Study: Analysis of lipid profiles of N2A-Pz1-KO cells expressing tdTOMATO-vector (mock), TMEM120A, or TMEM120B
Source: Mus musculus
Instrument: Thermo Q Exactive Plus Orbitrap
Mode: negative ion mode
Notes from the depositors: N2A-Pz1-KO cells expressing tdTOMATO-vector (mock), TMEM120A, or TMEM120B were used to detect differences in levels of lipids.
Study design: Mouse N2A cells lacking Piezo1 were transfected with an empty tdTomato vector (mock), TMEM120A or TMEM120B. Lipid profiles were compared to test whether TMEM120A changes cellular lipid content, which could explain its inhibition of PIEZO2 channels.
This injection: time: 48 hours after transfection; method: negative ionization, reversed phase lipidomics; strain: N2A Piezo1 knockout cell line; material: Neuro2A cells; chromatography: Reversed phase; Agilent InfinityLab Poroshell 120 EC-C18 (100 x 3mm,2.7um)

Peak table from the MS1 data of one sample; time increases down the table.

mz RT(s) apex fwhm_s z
203.023 1251 2.6e5 67 -
260.991 1255 1.1e5 273 -
239.129 1264 7.6e4 9 -
257.240 1265 9.8e4 4 -
421.203 1267 1.1e5 268 -
481.255 1269 1.2e5 229 -
217.003 1273 2.2e5 39 -
419.239 1276 2.7e5 274 1
286.039 1276 1.4e5 19 -
257.240 1277 1.2e5 51 -
239.129 1277 6.7e4 3 -
239.129 1282 7.8e4 14 -
286.039 1289 1.4e5 16 -
427.047 1290 8.5e4 88 -
203.023 1292 2.7e5 47 -
447.959 1292 8.7e4 121 -
285.271 1294 1.4e5 84 -
429.055 1300 2.2e5 247 -
511.057 1300 1.3e5 221 -
393.172 1301 1.5e5 275 -
286.039 1302 1.3e5 16 -
239.129 1302 8.0e4 20 -
345.044 1303 1.5e5 172 -
202.026 1307 2.6e5 39 -
234.976 1308 7.8e4 174 -
204.000 1308 6.8e4 89 -
342.994 1312 2.1e5 274 -
447.270 1313 2.3e5 268 -
263.041 1313 1.8e5 178 -
509.975 1316 7.3e4 194 -
239.129 1316 6.7e4 4 -
452.016 1317 1.6e5 249 -
424.997 1320 1.6e5 263 -
365.956 1320 1.2e5 229 -
286.039 1320 1.1e5 7 -
501.242 1320 1.0e5 208 -
507.000 1321 1.1e5 190 -
534.019 1321 9.4e4 201 -
498.171 1321 8.9e4 17 -
593.060 1321 7.1e4 50 -
519.149 1323 1.7e5 18 1
483.152 1323 7.0e4 13 -
286.039 1323 1.1e5 13 -
529.962 1323 6.4e4 10 -
497.167 1324 3.2e5 19 -
225.995 1325 1.2e5 241 -
348.966 1325 9.4e4 16 -
616.023 1325 6.7e4 23 -
307.998 1326 2.0e5 206 -
589.003 1326 7.7e4 14 -
353.023 1327 1.3e5 18 1
375.985 1327 8.6e4 14 -
457.988 1327 8.2e4 15 -
594.975 1328 7.7e4 12 -
449.042 1328 6.0e5 59 1
512.972 1328 9.0e4 13 -
362.982 1329 4.5e5 19 -
554.007 1329 2.3e5 15 -
341.109 1329 1.5e5 13 -
517.029 1329 1.4e5 12 1
605.004 1329 1.3e5 13 -
435.026 1329 1.3e5 14 -
676.981 1329 8.8e4 13 -
859.061 1329 7.8e4 14 -
531.045 1330 4.3e5 16 -
390.001 1330 4.0e5 19 -
613.049 1330 3.6e5 13 1
280.979 1330 3.0e5 25 -
608.991 1330 1.9e5 13 -
364.979 1330 1.8e5 16 1
599.032 1330 1.3e5 10 -
681.037 1330 1.1e5 9 1
763.041 1330 9.6e4 10 1
430.969 1330 8.9e4 14 -
610.988 1330 6.4e4 13 -
526.988 1331 2.8e5 13 -
777.057 1331 1.6e5 12 1
440.998 1331 1.3e5 12 -
773.001 1331 1.3e5 11 -
446.982 1331 1.2e5 13 -
282.976 1331 1.1e5 19 -
227.054 1331 7.8e4 15 -
444.985 1332 3.5e5 16 -
690.996 1332 1.6e5 13 -
687.009 1332 1.4e5 11 -
718.014 1332 1.1e5 10 -
769.013 1332 7.9e4 9 -
528.985 1332 7.9e4 13 -
758.985 1332 7.0e4 9 -
775.050 1332 6.8e4 12 -
783.028 1333 2.8e5 10 1
472.004 1333 2.7e5 17 -
695.053 1333 2.2e5 12 -
523.001 1333 1.6e5 11 -
636.010 1333 1.4e5 13 -
880.052 1333 7.6e4 10 -
701.024 1333 6.2e5 11 1
511.017 1333 2.4e5 10 1
961.052 1333 1.5e5 8 1
873.646 1333 1.2e5 19 -
431.337 1333 1.2e5 13 1
532.048 1333 8.9e4 13 -
430.032 1333 7.8e4 10 -
369.997 1333 7.7e4 44 -
348.029 1333 7.4e4 12 -
366.033 1333 6.4e4 11 -
797.044 1334 6.4e5 9 1
401.130 1334 2.1e5 14 1
200.945 1334 2.0e5 4 -
865.033 1334 1.6e5 10 -
483.133 1334 1.4e5 12 -
358.995 1334 1.2e5 13 -
579.005 1334 8.8e4 12 -
743.012 1334 7.9e4 12 -
965.520 1334 6.9e4 9 -
567.006 1335 5.5e5 8 1
731.014 1335 3.1e5 8 1
209.004 1335 2.6e5 12 -
879.048 1335 2.5e5 9 -
529.038 1335 2.1e5 12 1
634.994 1335 1.5e5 8 1
716.998 1335 1.3e5 9 1
845.615 1335 1.2e5 14 1
693.046 1335 1.2e5 12 -
839.034 1335 1.0e5 10 1
661.008 1335 9.7e4 8 -
485.003 1336 6.9e5 8 1
299.006 1336 6.4e5 3 -
649.009 1336 4.3e5 8 1
402.037 1336 1.7e5 7 -
757.030 1336 1.7e5 10 1
813.018 1336 1.5e5 8 1
552.990 1336 1.4e5 10 1
895.022 1336 1.2e5 6 -
470.988 1336 1.2e5 10 -
388.984 1336 1.2e5 9 -
484.040 1336 1.1e5 9 -
566.044 1336 1.0e5 7 -
838.565 1336 8.6e4 18 1
947.037 1336 7.8e4 8 -
365.032 1337 5.6e5 15 -
447.035 1337 4.1e5 13 1
282.948 1337 2.8e5 7 -
200.945 1337 2.6e5 3 -
593.021 1337 2.4e5 9 -
675.025 1337 2.3e5 9 1
320.034 1337 2.1e5 6 -
364.951 1337 2.0e5 6 -
627.019 1337 1.7e5 18 -
238.994 1337 1.7e5 6 -
260.075 1337 1.6e5 6 -
611.041 1337 1.6e5 11 1
446.954 1337 1.4e5 7 -
528.957 1337 1.2e5 7 -
709.023 1337 1.1e5 14 -
834.531 1337 1.0e5 19 -
894.624 1337 9.7e4 9 -
866.593 1337 9.2e4 7 1
238.031 1337 9.0e4 6 -
870.627 1337 8.6e4 16 1
610.961 1337 7.5e4 7 -
220.991 1337 6.6e4 9 -
692.966 1337 6.4e4 10 -
203.023 1338 3.5e5 17 -
202.027 1338 2.8e5 31 -
872.643 1338 1.8e5 22 -
810.529 1338 1.8e5 9 1
284.029 1338 1.1e5 18 -
367.029 1338 8.3e4 17 -
648.046 1338 8.1e4 7 -
842.596 1338 8.0e4 19 1
342.078 1338 7.4e4 4 -
892.533 1338 7.0e4 10 -
791.027 1338 6.8e4 12 -
844.612 1338 2.0e5 19 -
760.517 1342 1.4e5 16 -
457.247 1342 8.1e4 14 -
816.579 1343 1.2e5 17 1
786.532 1343 9.5e4 15 1
217.035 1343 7.2e4 12 -
788.548 1343 5.3e5 18 1
482.255 1343 2.7e5 15 2
218.031 1343 1.5e5 11 -
471.263 1344 2.1e5 16 2
484.271 1344 1.3e5 13 2
470.757 1344 1.2e5 18 -
219.028 1344 1.1e5 8 -
218.007 1344 2.7e5 6 -
836.550 1344 8.8e4 19 1
483.765 1344 8.5e4 13 -
918.306 1345 9.3e4 20 -
814.563 1345 7.0e4 18 -
470.255 1346 2.5e5 15 -
203.023 1347 2.9e5 9 -
483.263 1347 1.5e5 15 -
818.311 1349 2.3e5 26 1
232.976 1349 1.3e5 6 -
203.023 1350 3.7e5 4 -
218.999 1352 8.2e4 5 -
234.976 1353 1.6e5 7 -
216.998 1353 7.7e4 5 -
441.018 1355 9.3e4 22 -
202.026 1357 4.0e5 14 -
202.988 1357 2.5e5 7 -
203.023 1358 4.3e5 13 -
359.015 1359 3.1e5 24 -
202.988 1360 2.9e5 3 -
234.976 1360 2.4e5 8 -
216.999 1360 1.1e5 23 -
203.030 1360 7.4e4 26 -
219.007 1361 2.6e5 37 -
232.014 1361 1.1e5 22 -
217.007 1362 1.3e5 29 -
218.999 1362 1.6e5 39 -
696.989 1362 7.8e4 23 -
223.020 1363 4.2e5 3 -
234.976 1363 2.3e5 3 -
254.949 1363 6.5e4 34 -
532.981 1365 9.5e4 22 -
235.974 1366 1.6e5 35 -
216.998 1366 1.4e5 29 -
236.971 1366 9.6e4 31 -
258.987 1366 7.9e4 8 -
202.988 1366 3.0e5 5 -
234.976 1366 2.4e5 4 -
614.985 1367 1.1e5 23 1
223.020 1368 4.8e5 5 -
202.988 1370 2.7e5 4 -
234.976 1372 2.2e5 6 -
221.025 1374 1.1e5 10 -
202.988 1374 2.7e5 5 -
240.970 1375 2.0e5 67 1
203.023 1376 2.0e5 3 -
223.020 1379 7.0e5 11 -
203.023 1379 1.8e5 2 -
242.967 1379 1.0e5 28 -
227.013 1381 1.8e5 21 -
249.978 1381 7.2e4 22 -
203.023 1383 2.0e5 11 -
234.976 1388 1.5e5 16 -
216.998 1389 7.9e4 23 -
225.017 1391 1.8e5 28 -
216.998 1394 7.8e4 8 -
202.988 1397 2.1e5 5 -
225.017 1401 2.1e5 13 -
255.233 1403 5.9e5 14 -
203.023 1403 1.7e5 7 -
202.988 1404 2.1e5 12 -
203.023 1405 1.7e5 5 -
234.976 1408 1.2e5 26 -
218.999 1413 8.7e4 3 -
216.998 1413 6.9e4 10 -
203.023 1415 1.7e5 5 -
216.998 1415 7.2e4 5 -
202.988 1416 1.9e5 5 -
216.998 1417 6.8e4 5 -
203.023 1421 1.6e5 8 -
225.017 1422 2.4e5 17 -
249.978 1422 1.1e5 44 -
218.999 1422 8.0e4 16 -
216.998 1422 7.1e4 8 -
202.988 1425 2.1e5 6 -
227.013 1428 2.6e5 47 1
240.970 1429 1.3e5 5 -
216.998 1429 7.7e4 15 -
202.988 1434 2.0e5 4 -
234.976 1435 1.1e5 7 -
227.013 1437 2.7e5 8 -
